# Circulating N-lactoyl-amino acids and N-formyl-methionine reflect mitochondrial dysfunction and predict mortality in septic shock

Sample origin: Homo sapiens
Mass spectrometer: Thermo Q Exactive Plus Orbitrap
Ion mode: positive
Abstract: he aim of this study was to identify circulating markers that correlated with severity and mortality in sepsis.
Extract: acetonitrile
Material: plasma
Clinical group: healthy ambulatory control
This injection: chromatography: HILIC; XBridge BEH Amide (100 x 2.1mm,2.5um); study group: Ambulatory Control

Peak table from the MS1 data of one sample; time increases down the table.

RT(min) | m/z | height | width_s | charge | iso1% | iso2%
2.95 | 339.158 | 4.9e4 | 14 | - | - | -
2.95 | 109.065 | 4.7e4 | 20 | - | - | -
2.95 | 139.050 | 4.2e4 | 7 | - | - | -
2.95 | 484.289 | 4.1e4 | 20 | - | - | -
2.95 | 188.054 | 3.6e4 | 11 | - | - | -
2.97 | 166.072 | 1.1e5 | 11 | - | - | -
2.97 | 184.097 | 9.0e4 | 33 | - | - | -
2.99 | 215.070 | 9.6e4 | 9 | - | - | -
2.99 | 341.157 | 8.5e4 | 10 | - | - | -
2.99 | 108.056 | 7.6e4 | 25 | - | - | -
2.99 | 195.077 | 5.4e4 | 18 | - | - | -
2.99 | 288.087 | 5.0e4 | 22 | - | - | -
2.99 | 289.071 | 4.1e4 | 21 | - | - | -
3.01 | 583.255 | 8.4e5 | 25 | 1 | 37 | 7
3.01 | 472.303 | 4.2e5 | 33 | - | - | -
3.01 | 283.103 | 4.1e5 | 14 | 1 | 13 | -
3.01 | 305.086 | 3.8e5 | 10 | 1 | 12 | -
3.01 | 151.062 | 3.7e5 | 11 | 1 | 6 | -
3.01 | 308.085 | 2.4e5 | 11 | 1 | 10 | -
3.01 | 185.092 | 2.3e5 | 10 | 1 | 9 | -
3.01 | 479.229 | 2.2e5 | 22 | - | - | -
3.01 | 154.061 | 1.9e5 | 11 | - | - | -
3.01 | 451.325 | 1.7e5 | 38 | 1 | 18 | -
3.01 | 324.059 | 1.5e5 | 11 | - | - | -
3.01 | 136.062 | 1.1e5 | 11 | - | - | -
3.01 | 293.147 | 8.0e4 | 24 | - | - | -
3.01 | 581.239 | 7.7e4 | 23 | - | - | -
3.01 | 605.237 | 7.6e4 | 19 | 1 | 35 | -
3.01 | 136.112 | 7.3e4 | 11 | - | - | -
3.01 | 582.245 | 7.0e4 | 22 | - | - | -
3.01 | 386.124 | 6.5e4 | 22 | - | - | -
3.01 | 430.162 | 4.6e4 | 24 | - | - | -
3.01 | 303.087 | 3.2e4 | 19 | - | - | -
3.03 | 146.060 | 1.4e5 | 6 | - | - | -
3.03 | 583.757 | 5.3e4 | 11 | - | - | -
3.03 | 110.071 | 4.3e4 | 53 | - | - | -
3.03 | 312.126 | 3.9e4 | 15 | - | - | -
3.03 | 216.123 | 3.3e4 | 11 | - | - | -
3.05 | 321.060 | 1.6e5 | 12 | 1 | 13 | -
3.05 | 264.022 | 3.3e4 | 19 | - | - | -
3.07 | 130.065 | 1.3e5 | 6 | - | - | -
3.07 | 404.091 | 1.1e5 | 20 | - | - | -
3.07 | 309.007 | 9.8e4 | 21 | - | - | -
3.07 | 128.954 | 8.8e4 | 7 | - | - | -
3.07 | 145.076 | 7.6e4 | 15 | - | - | -
3.07 | 241.007 | 4.0e4 | 19 | - | - | -
3.07 | 477.213 | 3.5e4 | 20 | - | - | -
3.07 | 334.138 | 3.2e4 | 20 | - | - | -
3.09 | 285.100 | 7.5e5 | 7 | 1 | 24 | 8
3.09 | 425.069 | 4.6e5 | 20 | 1 | 19 | -
3.09 | 199.001 | 2.6e5 | 26 | 1 | 7 | 42
3.09 | 144.081 | 2.4e5 | 6 | - | - | -
3.09 | 104.992 | 2.0e5 | 23 | - | - | -
3.09 | 515.263 | 1.6e5 | 6 | 1 | 38 | -
3.09 | 202.086 | 1.2e5 | 25 | - | - | -
3.09 | 308.184 | 9.1e4 | 12 | - | - | -
3.09 | 626.109 | 8.8e4 | 20 | 1 | 31 | -
3.09 | 317.056 | 6.8e4 | 39 | - | - | -
3.09 | 155.070 | 4.5e4 | 22 | - | - | -
3.09 | 416.056 | 3.7e4 | 10 | - | - | -
3.09 | 829.391 | 3.6e4 | 6 | - | - | -
3.09 | 486.111 | 3.4e4 | 20 | - | - | -
3.09 | 442.047 | 3.4e4 | 20 | - | - | -
3.09 | 827.149 | 3.2e4 | 17 | - | - | -
3.11 | 174.103 | 2.9e5 | 7 | 1 | 13 | -
3.11 | 493.281 | 2.2e5 | 7 | 1 | 44 | -
3.11 | 235.108 | 1.4e5 | 7 | - | - | -
3.11 | 247.016 | 9.5e4 | 8 | - | - | -
3.11 | 438.038 | 7.7e4 | 9 | - | - | -
3.11 | 306.193 | 7.5e4 | 8 | - | - | -
3.11 | 420.239 | 6.7e4 | 5 | - | - | -
3.11 | 286.216 | 5.0e4 | 7 | - | - | -
3.11 | 190.086 | 4.7e4 | 11 | - | - | -
3.11 | 218.081 | 4.3e4 | 14 | - | - | -
3.11 | 158.081 | 3.5e4 | 24 | - | - | -
3.11 | 641.213 | 3.4e4 | 16 | - | - | -
3.13 | 295.066 | 3.2e5 | 5 | - | - | -
3.13 | 468.099 | 2.7e5 | 4 | - | - | -
3.13 | 281.988 | 1.7e5 | 5 | - | - | -
3.13 | 181.010 | 1.1e5 | 5 | - | - | -
3.13 | 200.054 | 1.1e5 | 5 | - | - | -
3.13 | 297.962 | 7.4e4 | 5 | - | - | -
3.13 | 162.055 | 6.2e4 | 24 | - | - | -
3.13 | 126.128 | 5.6e4 | 5 | - | - | -
3.13 | 247.173 | 4.9e4 | 8 | - | - | -
3.13 | 283.985 | 4.9e4 | 7 | - | - | -
3.13 | 213.160 | 3.9e4 | 25 | - | - | -
3.13 | 126.066 | 3.4e4 | 34 | - | - | -
3.13 | 247.112 | 3.3e4 | 6 | - | - | -
3.15 | 88.076 | 3.6e5 | 7 | - | - | -
3.15 | 325.017 | 3.1e5 | 5 | - | - | -
3.15 | 138.043 | 2.6e5 | 6 | - | - | -
3.15 | 182.104 | 1.8e5 | 5 | - | - | -
3.15 | 182.081 | 1.1e5 | 23 | - | - | -
3.15 | 181.061 | 5.7e4 | 12 | - | - | -
3.15 | 251.083 | 4.1e4 | 8 | - | - | -
3.15 | 263.139 | 4.0e4 | 10 | - | - | -
3.15 | 89.035 | 3.8e4 | 26 | - | - | -
3.17 | 118.065 | 1.0e6 | 15 | 1 | 10 | -
3.17 | 146.060 | 8.5e5 | 11 | 1 | 6 | -
